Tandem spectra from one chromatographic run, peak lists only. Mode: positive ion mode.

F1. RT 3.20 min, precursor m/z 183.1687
abundant (above 25% of base peak): 156.138, 181.049. less abundant (5-25%): 108.020, 125.060, 138.028, 153.055, 154.064, 155.068, 157.142, 166.027, 171.063. low abundance (below 5%): 100.995, 110.035, 127.093.

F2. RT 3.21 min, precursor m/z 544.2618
abundant (above 25% of base peak): 181.049, 337.104, 343.102. less abundant (5-25%): 153.055, 171.066, 182.051, 185.080, 199.061, 325.090, 344.102. low abundance (below 5%): 154.061, 183.058, 233.078, 440.121.

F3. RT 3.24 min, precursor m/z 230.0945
abundant (above 25% of base peak): 105.033, 149.060, 211.096. less abundant (5-25%): 123.047, 125.095, 150.064, 177.099, 179.004, 186.957, 211.065, 212.099, 218.099. low abundance (below 5%): 139.004, 211.169.

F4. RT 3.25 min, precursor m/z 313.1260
abundant (above 25% of base peak): 105.033, 149.059. less abundant (5-25%): 105.071, 107.095, 150.065, 151.037, 161.092, 181.119, 227.065, 249.041, 277.180, 297.145, 311.143, 311.189.

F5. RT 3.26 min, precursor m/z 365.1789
abundant (above 25% of base peak): 107.084, 119.088, 121.100, 125.055, 181.004, 199.080, 199.100, 226.149, 243.107, 274.122, 277.069, 277.142, 363.177, 363.215.

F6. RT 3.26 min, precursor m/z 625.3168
abundant (above 25% of base peak): 181.050. less abundant (5-25%): 199.061, 265.139, 266.145, 311.139, 338.128, 343.104, 373.699, 373.892, 415.003, 453.101, 455.187, 468.288, 622.358.

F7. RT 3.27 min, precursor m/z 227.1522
abundant (above 25% of base peak): 105.034, 149.059, 163.111, 181.120. less abundant (5-25%): 109.100, 125.096, 135.080, 135.115, 149.095, 153.127, 182.125, 191.105, 209.116, 209.152.

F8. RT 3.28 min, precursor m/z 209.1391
abundant (above 25% of base peak): 105.033, 149.058, 191.105. less abundant (5-25%): 99.041, 111.044, 122.104, 125.097, 150.061, 153.125, 163.109, 164.048, 181.122, 182.025, 190.073.

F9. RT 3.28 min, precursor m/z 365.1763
abundant (above 25% of base peak): 127.079, 185.114, 195.100, 201.101, 237.086, 247.112, 249.094, 250.118, 255.092, 275.176, 289.013, 309.176, 311.192, 363.170.

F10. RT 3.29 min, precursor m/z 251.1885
abundant (above 25% of base peak): 91.055, 116.058, 135.079, 147.116, 161.067, 171.066, 180.092, 191.112, 199.150, 211.104, 235.165, 249.063, 249.103, 249.146.

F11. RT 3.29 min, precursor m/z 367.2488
abundant (above 25% of base peak): 365.135. less abundant (5-25%): 167.068, 195.097, 251.126, 309.165, 365.192. low abundance (below 5%): 175.073, 200.097, 211.074, 255.136, 265.140, 278.155, 291.158, 349.202.

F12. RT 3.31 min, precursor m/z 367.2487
abundant (above 25% of base peak): 251.123, 365.137. less abundant (5-25%): 167.070, 309.168, 331.187, 365.190. low abundance (below 5%): 119.052, 151.071, 169.124, 182.132, 192.099, 209.028, 235.137, 239.130.

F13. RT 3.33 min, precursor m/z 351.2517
abundant (above 25% of base peak): 95.047, 141.121, 147.035, 165.121, 180.077, 208.052, 215.102, 235.094, 261.965, 282.099, 332.101, 333.207, 349.157, 349.202.

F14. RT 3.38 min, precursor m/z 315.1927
abundant (above 25% of base peak): 105.033, 149.059. less abundant (5-25%): 106.038, 150.064, 165.126, 225.089, 279.135, 280.138, 285.139, 291.175. low abundance (below 5%): 108.946, 175.088, 241.085, 277.139.

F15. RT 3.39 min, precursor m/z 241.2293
abundant (above 25% of base peak): 151.078, 163.075, 165.091, 175.060, 183.099, 187.109, 207.137, 210.150, 213.095, 218.060, 220.088, 221.113, 237.064, 239.129.

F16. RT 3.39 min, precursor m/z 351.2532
abundant (above 25% of base peak): 109.100, 137.063, 155.108, 171.100, 191.062, 192.090, 211.094, 235.097, 271.157, 289.132, 293.136, 307.146, 317.183, 349.202.

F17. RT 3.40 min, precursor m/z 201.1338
abundant (above 25% of base peak): 101.061, 111.043, 129.054. less abundant (5-25%): 105.032, 127.073, 130.056, 137.132, 147.068, 155.102, 155.973, 160.062, 169.085, 183.103, 185.112.

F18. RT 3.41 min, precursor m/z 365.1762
abundant (above 25% of base peak): 183.096, 219.157, 223.130, 237.109, 243.098, 247.084, 251.122, 265.108, 318.162, 349.198, 363.185, 363.215. less abundant (5-25%): 205.127, 267.084.

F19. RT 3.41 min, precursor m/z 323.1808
abundant (above 25% of base peak): 95.043, 127.077, 139.008, 221.100, 225.078, 229.089, 229.158, 234.082, 254.109, 279.118, 283.108, 303.069, 306.208, 321.168.

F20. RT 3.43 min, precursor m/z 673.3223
abundant (above 25% of base peak): 181.049. less abundant (5-25%): 182.053, 199.061, 313.094, 331.155, 343.102, 344.107. low abundance (below 5%): 110.036, 137.060, 153.053, 287.127, 325.093, 333.163, 343.155.

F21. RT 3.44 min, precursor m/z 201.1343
abundant (above 25% of base peak): 101.060, 111.044, 129.055. less abundant (5-25%): 97.102, 112.049, 121.098, 139.112, 150.073, 151.117, 158.006, 158.108, 165.091, 167.067, 185.115.

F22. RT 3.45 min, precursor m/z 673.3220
abundant (above 25% of base peak): 151.039, 181.049, 313.090, 343.101. less abundant (5-25%): 125.060, 152.041, 163.076, 169.048, 182.055, 199.059, 327.161, 331.153, 345.170, 365.141.

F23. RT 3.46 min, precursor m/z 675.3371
abundant (above 25% of base peak): 151.039, 169.050, 313.090, 365.136. less abundant (5-25%): 121.064, 137.060, 181.049, 295.081, 314.095, 327.159, 331.149, 333.169, 337.105, 343.150.

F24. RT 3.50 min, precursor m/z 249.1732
abundant (above 25% of base peak): 95.081, 121.102, 135.114, 142.056, 148.051, 149.098, 192.107, 199.148, 207.098, 215.102, 225.083, 227.113, 229.077, 235.174.

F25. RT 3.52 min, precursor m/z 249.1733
abundant (above 25% of base peak): 131.049, 139.053, 144.993, 149.093, 188.064, 188.088, 190.114, 196.093, 198.066, 205.123, 211.062, 212.049, 229.071, 247.129.

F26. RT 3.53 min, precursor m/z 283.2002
abundant (above 25% of base peak): 107.049. less abundant (5-25%): 108.051, 121.064, 133.064, 147.082, 189.126, 190.132. low abundance (below 5%): 95.090, 101.057, 109.067, 133.091, 139.008, 176.113, 281.161.

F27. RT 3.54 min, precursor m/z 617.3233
abundant (above 25% of base peak): 107.049, 109.062, 163.082, 195.058, 197.113, 207.138, 234.148, 275.130, 306.109, 311.186, 365.137, 391.251, 563.865, 614.762.

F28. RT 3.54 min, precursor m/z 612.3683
abundant (above 25% of base peak): 283.169, 307.168. less abundant (5-25%): 107.048, 133.049, 150.077, 187.109, 189.127, 284.169, 295.103, 301.180, 317.115, 343.193, 349.183, 379.189.

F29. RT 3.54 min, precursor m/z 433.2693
abundant (above 25% of base peak): 107.049, 131.048, 307.169, 308.172, 361.178. less abundant (5-25%): 145.061, 187.111, 189.127, 213.129, 233.074, 349.178, 350.181, 362.184, 379.192.

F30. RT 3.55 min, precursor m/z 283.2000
abundant (above 25% of base peak): 107.049, 189.125. less abundant (5-25%): 105.033, 108.051, 133.064, 147.082, 169.093, 189.085, 190.126, 202.104, 265.147, 267.049, 281.135, 281.170.

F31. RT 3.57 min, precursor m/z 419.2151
abundant (above 25% of base peak): 167.070, 205.086, 217.084, 235.096, 330.108. less abundant (5-25%): 145.064, 156.057, 173.059, 190.062, 206.090, 265.105, 331.116, 383.148, 401.159.

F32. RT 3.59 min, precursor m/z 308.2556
abundant (above 25% of base peak): 122.060, 123.063, 136.074, 149.130, 165.123, 201.127, 211.137, 245.160, 251.069, 290.212, 291.163, 291.197, 293.210. less abundant (5-25%): 155.071.

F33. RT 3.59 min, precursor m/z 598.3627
abundant (above 25% of base peak): 124.999, 184.073. less abundant (5-25%): 125.053, 126.102, 143.117, 163.078, 185.075, 267.162, 278.086, 285.142, 325.212, 344.112, 429.151, 494.078.

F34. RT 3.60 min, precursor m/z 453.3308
abundant (above 25% of base peak): 123.077, 265.075, 339.158, 348.104, 451.232, 451.268. less abundant (5-25%): 94.065, 100.050, 166.094, 212.048, 271.085, 285.125, 294.221, 435.267.

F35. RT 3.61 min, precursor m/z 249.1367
abundant (above 25% of base peak): 110.103, 119.086, 133.097, 147.085, 157.101, 163.112, 174.093, 179.075, 185.066, 187.105, 202.073, 215.169, 228.136, 233.142.

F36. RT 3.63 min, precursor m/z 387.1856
abundant (above 25% of base peak): 189.069, 291.104, 319.096, 337.107, 338.110, 339.123, 351.122, 357.131, 369.133. less abundant (5-25%): 167.073, 177.058, 191.072, 221.061, 370.138.

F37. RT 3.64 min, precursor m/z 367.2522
abundant (above 25% of base peak): 365.135. less abundant (5-25%): 125.095, 197.199, 233.072, 309.175, 348.114, 349.194, 365.191, 365.229. low abundance (below 5%): 137.098, 141.088, 187.113, 255.079, 348.088.

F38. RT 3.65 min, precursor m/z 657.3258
abundant (above 25% of base peak): 181.050, 343.103. less abundant (5-25%): 91.054, 107.050, 131.051, 133.064, 153.055, 182.054, 199.060, 283.080, 297.152, 321.152, 344.105, 363.160.

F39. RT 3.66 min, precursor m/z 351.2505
abundant (above 25% of base peak): 349.163, 349.201. less abundant (5-25%): 131.090, 151.103, 156.102, 183.104, 205.124, 217.081, 242.168, 256.829, 275.107, 316.911, 317.164, 317.210.

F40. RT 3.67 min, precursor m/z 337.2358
abundant (above 25% of base peak): 123.040, 153.090, 173.072, 193.136, 240.124, 259.176, 277.147, 308.209, 317.170, 318.141, 319.163, 326.809, 327.144, 335.180.

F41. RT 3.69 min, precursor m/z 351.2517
abundant (above 25% of base peak): 349.161, 349.199. less abundant (5-25%): 123.043, 127.072, 151.109, 181.130, 195.100, 215.082, 242.093, 256.128, 263.090, 275.165, 291.154, 335.177.

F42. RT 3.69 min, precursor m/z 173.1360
abundant (above 25% of base peak): 95.085, 137.096, 155.106. less abundant (5-25%): 101.058, 109.101, 110.103, 119.046, 119.086, 127.110, 128.113, 133.100, 136.170, 138.093, 156.109.

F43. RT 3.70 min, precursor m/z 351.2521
abundant (above 25% of base peak): 121.100, 349.164, 349.195. less abundant (5-25%): 155.115, 163.110, 192.065, 207.110, 238.101, 243.174, 244.096, 251.170, 333.197, 335.217, 349.283.

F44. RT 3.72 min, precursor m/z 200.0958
abundant (above 25% of base peak): 91.054, 155.015. less abundant (5-25%): 92.055, 110.120, 111.048, 113.058, 134.012, 137.093, 154.097, 156.020, 157.010, 158.013, 167.045, 168.016.

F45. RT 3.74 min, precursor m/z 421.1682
abundant (above 25% of base peak): 222.055. less abundant (5-25%): 212.993, 223.060, 224.052, 224.102, 237.056, 240.066, 246.057, 261.107, 298.111, 362.107, 419.239. low abundance (below 5%): 278.096, 297.106.

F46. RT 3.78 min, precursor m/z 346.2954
abundant (above 25% of base peak): 149.096, 163.076, 164.079, 211.168, 293.210, 294.219, 311.220, 312.226. less abundant (5-25%): 91.051, 193.165, 212.169, 269.139, 275.198, 295.098.

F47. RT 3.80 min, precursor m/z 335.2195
abundant (above 25% of base peak): 106.037, 134.097, 145.100, 149.057, 150.060, 201.094, 207.124, 236.117, 277.135, 297.041, 298.142, 333.104, 333.165, 333.206.

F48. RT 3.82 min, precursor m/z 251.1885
abundant (above 25% of base peak): 110.070, 111.079, 121.103, 133.102, 145.096, 152.043, 153.013, 171.032, 177.173, 193.117, 207.144, 233.111, 233.148, 249.150.

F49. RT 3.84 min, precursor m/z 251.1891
abundant (above 25% of base peak): 95.051, 123.082, 177.091, 198.161, 204.022, 222.107, 233.145, 249.113, 249.144. less abundant (5-25%): 105.037, 141.091, 177.048, 179.043, 182.033.

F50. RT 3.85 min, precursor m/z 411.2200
abundant (above 25% of base peak): 217.084. less abundant (5-25%): 218.086, 223.081, 311.122. low abundance (below 5%): 160.992, 197.010, 209.152, 219.086, 235.090, 287.048, 305.059, 373.086, 409.211, 409.255.

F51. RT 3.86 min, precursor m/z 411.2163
abundant (above 25% of base peak): 102.025, 161.102, 199.132, 217.082, 217.142, 231.117, 249.145, 261.106, 266.171, 351.148, 376.194, 395.202, 409.214, 409.253.

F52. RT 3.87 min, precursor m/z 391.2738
abundant (above 25% of base peak): 231.121, 355.212, 373.222, 374.226. less abundant (5-25%): 125.095, 171.103, 197.113, 203.130, 213.121, 217.144, 232.126, 245.137, 345.090, 356.216.

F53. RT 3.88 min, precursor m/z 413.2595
abundant (above 25% of base peak): 123.043, 153.090, 161.100, 183.159, 191.069, 245.137, 265.173, 361.240, 365.193, 379.253, 380.270, 385.135, 395.246, 411.167.

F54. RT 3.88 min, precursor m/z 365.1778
abundant (above 25% of base peak): 105.033, 109.067, 150.129, 183.101, 215.021, 244.081, 258.104, 265.134, 291.139, 306.132, 307.201, 327.119, 345.197, 346.231.

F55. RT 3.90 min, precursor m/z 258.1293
abundant (above 25% of base peak): 105.033, 163.076, 239.128. less abundant (5-25%): 164.077, 165.135, 240.129. low abundance (below 5%): 115.079, 160.989, 164.025, 197.012, 219.104, 225.156, 235.070, 245.094.

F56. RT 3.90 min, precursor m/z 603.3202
abundant (above 25% of base peak): 365.136. less abundant (5-25%): 261.111, 366.141. low abundance (below 5%): 150.061, 221.113, 242.137, 262.114, 265.141, 303.245, 331.137, 363.174, 383.226, 388.156, 498.170.

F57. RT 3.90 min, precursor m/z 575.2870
abundant (above 25% of base peak): 261.110, 337.104. less abundant (5-25%): 262.103, 335.178, 338.107, 339.109, 365.131, 368.720. low abundance (below 5%): 143.088, 197.018, 321.141, 366.174, 397.659, 418.827.

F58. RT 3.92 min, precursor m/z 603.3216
abundant (above 25% of base peak): 365.136, 366.137. less abundant (5-25%): 100.046, 135.082, 157.100, 173.134, 177.096, 261.109, 355.175, 367.148, 374.707, 437.665, 452.281, 523.189.

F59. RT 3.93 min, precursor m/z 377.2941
abundant (above 25% of base peak): 125.096, 217.143, 359.243. less abundant (5-25%): 143.105, 155.103, 156.110, 195.100, 217.116, 267.196, 285.211, 286.211, 360.248, 361.249, 375.171.

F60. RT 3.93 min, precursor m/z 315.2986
abundant (above 25% of base peak): 105.033, 149.059, 212.201, 213.204. less abundant (5-25%): 125.057, 150.063, 163.003, 180.085, 212.263, 227.104, 230.095, 252.116, 253.076, 304.166.

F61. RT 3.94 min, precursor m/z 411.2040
abundant (above 25% of base peak): 125.094, 145.055, 208.101, 211.033, 217.084, 288.070, 293.205, 327.082, 334.091, 342.141, 351.142, 397.161, 409.144, 409.220.

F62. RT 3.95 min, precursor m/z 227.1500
abundant (above 25% of base peak): 99.047, 105.033, 109.060, 127.073, 149.060, 149.103, 150.059, 151.051, 209.158. less abundant (5-25%): 163.939, 167.105, 171.097, 172.107, 187.151.

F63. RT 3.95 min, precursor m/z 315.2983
abundant (above 25% of base peak): 105.034, 149.059, 212.200. less abundant (5-25%): 95.084, 133.068, 139.043, 148.056, 150.062, 163.077, 169.012, 213.201, 240.071, 279.184, 293.130.

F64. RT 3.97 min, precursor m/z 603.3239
abundant (above 25% of base peak): 365.136. less abundant (5-25%): 160.989, 261.110, 366.140. low abundance (below 5%): 125.097, 178.999, 256.036, 276.130, 319.092, 337.710, 363.175, 367.140, 449.123, 460.128.

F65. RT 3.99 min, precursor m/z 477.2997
abundant (above 25% of base peak): 105.033, 163.075, 239.127. less abundant (5-25%): 106.037, 164.078. low abundance (below 5%): 117.088, 191.079, 240.132, 241.118, 261.105, 304.090, 403.240, 451.798, 457.237.

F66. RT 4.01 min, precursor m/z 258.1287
abundant (above 25% of base peak): 105.033, 163.075, 164.078, 239.128. less abundant (5-25%): 106.036, 240.132. low abundance (below 5%): 117.002, 127.077, 141.093, 165.080, 179.005, 197.011, 215.023, 238.110.

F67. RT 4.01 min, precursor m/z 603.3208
abundant (above 25% of base peak): 365.136. less abundant (5-25%): 123.079, 261.109, 366.137. low abundance (below 5%): 105.033, 234.135, 237.111, 248.088, 251.050, 284.166, 323.161, 367.084, 433.179, 588.890.

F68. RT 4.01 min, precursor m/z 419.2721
abundant (above 25% of base peak): 213.111, 227.127, 231.121, 245.137, 383.208, 401.216, 402.219. less abundant (5-25%): 170.988, 171.104, 261.110, 286.130, 302.131, 345.219, 403.221.

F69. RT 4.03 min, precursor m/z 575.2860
abundant (above 25% of base peak): 261.108, 337.105, 338.107. less abundant (5-25%): 160.986, 262.114, 322.207, 337.183, 340.065, 365.137, 525.288. low abundance (below 5%): 151.027, 161.140, 216.136, 335.088.

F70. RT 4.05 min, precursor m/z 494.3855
abundant (above 25% of base peak): 239.126, 261.109. less abundant (5-25%): 105.033, 123.082, 163.075, 476.316. low abundance (below 5%): 123.046, 147.117, 227.050, 240.130, 314.265, 326.159, 330.265, 491.258.

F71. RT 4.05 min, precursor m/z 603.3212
abundant (above 25% of base peak): 261.110, 365.136, 366.137. less abundant (5-25%): 121.063, 129.073, 262.105, 345.083, 355.411, 366.094, 367.139, 386.244, 449.182, 558.327, 579.208.

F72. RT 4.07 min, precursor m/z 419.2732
abundant (above 25% of base peak): 213.113, 227.128, 245.139, 401.217. less abundant (5-25%): 111.077, 214.114, 217.143, 228.129, 231.122, 297.106, 383.204, 384.207, 387.237, 402.220.

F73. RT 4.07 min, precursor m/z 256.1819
abundant (above 25% of base peak): 163.076. less abundant (5-25%): 105.033, 117.090, 164.079. low abundance (below 5%): 106.037, 117.001, 118.095, 123.045, 160.992, 178.999, 197.083, 206.087, 215.024, 239.127.

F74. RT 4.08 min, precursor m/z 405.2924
abundant (above 25% of base peak): 217.143, 227.127, 245.139, 369.226, 387.238, 388.240. less abundant (5-25%): 125.095, 171.102, 189.114, 218.147, 228.132, 246.141, 313.205, 389.248.

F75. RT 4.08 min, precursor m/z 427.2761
abundant (above 25% of base peak): 105.070, 117.089, 123.042, 128.113, 141.076, 145.098, 149.131, 193.142, 215.020, 255.105, 261.114, 269.141, 328.995, 395.272.

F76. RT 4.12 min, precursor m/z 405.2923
abundant (above 25% of base peak): 245.137, 387.238. less abundant (5-25%): 125.096, 171.101, 189.111, 217.144, 227.128, 369.225, 388.240. low abundance (below 5%): 143.107, 218.147, 246.141, 370.230, 389.243.

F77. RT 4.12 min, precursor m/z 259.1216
abundant (above 25% of base peak): 199.171. less abundant (5-25%): 106.085, 113.066, 116.998, 163.082, 164.077, 167.142, 208.066, 217.087, 225.193, 229.116, 236.077, 238.015, 256.227.

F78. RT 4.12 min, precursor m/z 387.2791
abundant (above 25% of base peak): 125.095, 127.073, 171.101, 189.113, 195.138, 199.129, 209.129, 227.126, 245.137, 289.162, 295.191, 369.225, 371.215, 385.262.

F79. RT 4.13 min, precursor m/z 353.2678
abundant (above 25% of base peak): 351.216. less abundant (5-25%): 123.081, 133.058, 163.107, 175.110, 183.080, 202.104, 221.151, 235.130, 258.102, 261.148, 319.184, 323.093, 333.207.

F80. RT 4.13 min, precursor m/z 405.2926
abundant (above 25% of base peak): 227.127, 245.138, 369.227, 387.238. less abundant (5-25%): 125.096, 143.106, 171.100, 189.111, 217.144, 228.131, 229.140, 370.228, 388.244, 389.239.

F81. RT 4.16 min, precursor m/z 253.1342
abundant (above 25% of base peak): 105.034, 149.059, 163.074. less abundant (5-25%): 109.100, 125.096, 150.071, 173.100, 211.106, 219.136, 222.033, 239.126, 243.122, 251.123, 251.164.

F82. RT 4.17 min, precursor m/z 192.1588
abundant (above 25% of base peak): 105.032, 119.048, 120.053, 123.041, 135.110, 158.985, 173.063. less abundant (5-25%): 105.072, 133.100, 141.985, 166.979, 167.975, 172.092, 173.131.

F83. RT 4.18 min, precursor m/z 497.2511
abundant (above 25% of base peak): 261.110. less abundant (5-25%): 259.094, 261.150, 262.112, 437.182, 461.318, 495.276. low abundance (below 5%): 149.101, 163.070, 319.234, 337.106, 400.224, 462.288, 463.136.

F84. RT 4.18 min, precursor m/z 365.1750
abundant (above 25% of base peak): 116.060, 139.051, 191.177, 195.094, 223.089, 229.095, 258.089, 265.138, 295.057, 309.141, 321.137, 324.076, 363.122, 363.171.

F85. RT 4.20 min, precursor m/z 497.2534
abundant (above 25% of base peak): 261.109. less abundant (5-25%): 105.068, 249.179, 259.095, 262.113, 437.178, 461.326. low abundance (below 5%): 102.049, 165.124, 209.163, 221.089, 261.068, 339.155, 495.235.

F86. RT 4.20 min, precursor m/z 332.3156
abundant (above 25% of base peak): 149.059. less abundant (5-25%): 94.038, 105.035, 135.082, 150.062, 217.153, 235.098, 314.267, 315.277. low abundance (below 5%): 106.036, 123.080, 151.074, 158.116, 309.911.

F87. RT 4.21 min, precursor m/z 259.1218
abundant (above 25% of base peak): 99.088, 105.032, 106.040, 119.020, 121.098, 137.057, 140.072, 153.074, 163.071, 164.079, 175.091, 239.035, 257.243, 257.269.

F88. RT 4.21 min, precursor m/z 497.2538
abundant (above 25% of base peak): 259.097, 261.110. less abundant (5-25%): 260.100, 262.111, 437.178. low abundance (below 5%): 117.070, 175.104, 183.106, 203.035, 233.160, 237.114, 239.068, 493.222, 495.250.

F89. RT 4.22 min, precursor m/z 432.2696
abundant (above 25% of base peak): 227.128, 235.131, 245.138, 246.140, 295.154, 397.222, 415.231. less abundant (5-25%): 171.096, 175.112, 189.113, 236.134, 296.152, 395.205, 416.240.

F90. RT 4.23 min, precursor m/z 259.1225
abundant (above 25% of base peak): 121.102, 164.077, 165.078, 207.144, 239.803, 245.103. less abundant (5-25%): 106.033, 137.056, 163.077, 166.058, 173.124, 237.123, 245.075, 254.108.

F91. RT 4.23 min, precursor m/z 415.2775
abundant (above 25% of base peak): 125.095, 171.103, 189.112, 227.127, 228.130, 259.094, 261.110, 397.221. less abundant (5-25%): 130.080, 217.125, 289.096, 296.106, 361.143, 398.236.

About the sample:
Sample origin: Homo sapiens
Instrument: maXis
Material: skin swab
Title: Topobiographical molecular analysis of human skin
